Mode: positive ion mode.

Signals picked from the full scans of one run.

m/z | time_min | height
158.967 | 16.77 | 4.8e1
520.475 | 16.77 | 2.7e1
469.922 | 16.77 | 2.5e1
563.524 | 16.77 | 2.4e1
338.340 | 16.77 | 2.1e1
651.666 | 16.77 | 2.1e1
170.095 | 16.77 | 1.7e1
482.460 | 16.77 | 1.5e1
484.486 | 16.77 | 1.3e1
508.924 | 16.77 | 1.2e1
553.544 | 16.78 | 2.8e1
720.720 | 16.78 | 2.5e1
640.676 | 16.78 | 2.1e1
506.474 | 16.78 | 1.6e1
548.520 | 16.79 | 4.1e1
645.623 | 16.79 | 2.8e1
182.190 | 16.79 | 2.7e1
401.944 | 16.79 | 2.3e1
685.616 | 16.79 | 1.8e1
497.480 | 16.79 | 1.4e1
530.826 | 16.79 | 1.0e1
692.700 | 16.79 | 4.6e1
682.625 | 16.79 | 2.4e1
587.513 | 16.79 | 2.1e1
715.698 | 16.79 | 1.7e1
492.436 | 16.79 | 1.4e1
429.319 | 16.79 | 1.4e1
500.506 | 16.79 | 1.0e1
607.589 | 16.80 | 4.8e1
602.547 | 16.80 | 4.5e1
579.567 | 16.80 | 4.3e1
591.565 | 16.80 | 3.8e1
569.592 | 16.80 | 2.1e1
689.667 | 16.80 | 2.0e1
103.955 | 16.80 | 1.8e1
676.668 | 16.81 | 4.4e1
588.540 | 16.81 | 3.9e1
635.631 | 16.81 | 3.6e1
512.513 | 16.81 | 3.3e1
427.282 | 16.81 | 3.1e1
643.587 | 16.81 | 2.7e1
719.722 | 16.81 | 1.6e1
359.239 | 16.81 | 1.5e1
470.470 | 16.81 | 1.1e1
665.668 | 16.82 | 3.8e1
652.667 | 16.82 | 3.6e1
548.505 | 16.82 | 3.5e1
537.516 | 16.82 | 3.5e1
672.627 | 16.82 | 3.5e1
637.649 | 16.82 | 3.3e1
567.567 | 16.82 | 3.2e1
663.653 | 16.82 | 3.1e1
611.635 | 16.82 | 2.0e1
519.467 | 16.82 | 1.5e1
609.613 | 16.83 | 4.5e1
577.548 | 16.83 | 3.9e1
688.661 | 16.83 | 3.3e1
555.567 | 16.83 | 2.6e1
712.672 | 16.83 | 2.2e1
740.699 | 16.83 | 1.5e1
543.469 | 16.83 | 1.4e1
647.631 | 16.84 | 3.4e1
654.607 | 16.84 | 2.9e1
469.930 | 16.84 | 2.2e1
726.677 | 16.84 | 2.1e1
703.677 | 16.84 | 2.0e1
124.090 | 16.84 | 1.1e1
149.934 | 16.84 | 1.1e1
547.492 | 16.84 | 2.5e1
217.102 | 16.84 | 2.2e1
716.681 | 16.84 | 2.2e1
537.910 | 16.84 | 1.8e1
524.402 | 16.84 | 1.2e1
554.566 | 16.85 | 4.8e1
605.585 | 16.85 | 3.7e1
700.658 | 16.85 | 2.6e1
627.559 | 16.85 | 2.3e1
641.571 | 16.85 | 2.2e1
584.609 | 16.85 | 2.2e1
355.281 | 16.85 | 2.1e1
742.705 | 16.85 | 1.8e1
516.446 | 16.85 | 1.6e1
559.379 | 16.85 | 1.0e1
602.558 | 16.86 | 5.1e1
362.929 | 16.86 | 2.6e1
653.673 | 16.86 | 2.1e1
102.090 | 16.86 | 1.9e1
514.523 | 16.86 | 1.7e1
507.463 | 16.86 | 1.6e1
518.468 | 16.86 | 1.6e1
392.292 | 16.86 | 1.5e1
707.487 | 16.86 | 1.1e1
674.647 | 16.87 | 3.9e1
656.610 | 16.87 | 3.7e1
635.622 | 16.87 | 3.4e1
601.542 | 16.87 | 3.1e1
665.674 | 16.87 | 3.1e1
535.492 | 16.87 | 2.9e1
583.599 | 16.87 | 2.8e1
659.628 | 16.87 | 2.2e1
273.167 | 16.88 | 4.7e1
536.512 | 16.88 | 4.2e1
704.703 | 16.88 | 3.5e1
549.508 | 16.88 | 2.7e1
362.922 | 16.88 | 2.3e1
464.416 | 16.88 | 1.4e1
692.690 | 16.89 | 3.5e1
626.564 | 16.89 | 2.7e1
651.660 | 16.89 | 2.7e1
748.741 | 16.89 | 1.5e1
506.465 | 16.89 | 1.5e1
421.326 | 16.89 | 9.1e0
524.519 | 16.90 | 4.4e1
619.592 | 16.90 | 4.2e1
574.529 | 16.90 | 4.1e1
652.658 | 16.90 | 4.0e1
430.913 | 16.90 | 3.5e1
684.635 | 16.90 | 3.5e1
534.502 | 16.90 | 3.5e1
560.514 | 16.90 | 3.4e1
719.700 | 16.90 | 2.5e1
496.474 | 16.90 | 2.2e1
732.737 | 16.90 | 2.1e1
579.554 | 16.90 | 4.8e1
538.527 | 16.90 | 4.6e1
642.583 | 16.90 | 3.6e1
621.438 | 16.90 | 3.5e1
215.128 | 16.90 | 3.1e1
304.980 | 16.90 | 2.7e1
510.505 | 16.90 | 2.6e1
728.694 | 16.90 | 1.9e1
576.555 | 16.91 | 4.7e1
550.191 | 16.91 | 3.7e1
600.542 | 16.91 | 3.6e1
565.553 | 16.91 | 3.6e1
647.623 | 16.91 | 3.4e1
586.535 | 16.91 | 2.6e1
547.518 | 16.91 | 2.4e1
492.443 | 16.91 | 1.9e1
551.187 | 16.91 | 1.9e1
765.492 | 16.91 | 1.6e1
504.444 | 16.91 | 1.3e1
543.125 | 16.92 | 4.3e1
548.516 | 16.92 | 4.1e1
591.559 | 16.92 | 4.1e1
550.179 | 16.92 | 3.2e1
706.705 | 16.92 | 3.0e1
657.607 | 16.92 | 2.3e1
821.547 | 16.92 | 2.2e1
519.461 | 16.92 | 1.5e1
567.359 | 16.92 | 1.3e1
709.644 | 16.92 | 1.3e1
136.024 | 16.92 | 1.2e1
678.681 | 16.93 | 4.9e1
614.550 | 16.93 | 3.9e1
572.515 | 16.93 | 2.7e1
539.154 | 16.93 | 2.6e1
564.197 | 16.93 | 2.1e1
149.023 | 16.93 | 2.0e1
392.285 | 16.93 | 1.1e1
638.638 | 16.94 | 5.1e1
602.562 | 16.94 | 4.6e1
658.621 | 16.94 | 4.4e1
399.308 | 16.94 | 3.9e1
215.124 | 16.94 | 3.0e1
498.488 | 16.94 | 2.5e1
696.653 | 16.94 | 2.3e1
301.146 | 16.94 | 1.9e1
584.512 | 16.94 | 1.8e1
673.881 | 16.94 | 1.5e1
595.590 | 16.95 | 4.3e1
567.559 | 16.95 | 3.8e1
623.634 | 16.95 | 3.6e1
584.599 | 16.95 | 2.6e1
537.512 | 16.95 | 2.1e1
514.531 | 16.95 | 1.6e1
128.953 | 16.95 | 8.6e0
644.611 | 16.95 | 5.1e1
631.585 | 16.95 | 3.6e1
556.570 | 16.95 | 3.0e1
677.686 | 16.95 | 2.7e1
541.541 | 16.95 | 2.4e1
714.675 | 16.95 | 2.3e1
518.461 | 16.95 | 1.7e1
543.460 | 16.95 | 1.6e1
507.455 | 16.95 | 1.4e1
171.152 | 16.95 | 1.2e1
721.732 | 16.95 | 1.1e1
588.538 | 16.96 | 4.7e1
666.674 | 16.96 | 4.6e1
229.143 | 16.96 | 3.8e1
686.639 | 16.96 | 3.4e1
611.624 | 16.96 | 3.0e1
558.500 | 16.96 | 2.3e1
217.105 | 16.96 | 2.2e1
385.302 | 16.96 | 1.2e1
593.569 | 16.97 | 4.2e1
443.329 | 16.97 | 3.5e1
665.663 | 16.97 | 3.2e1
102.093 | 16.97 | 1.6e1
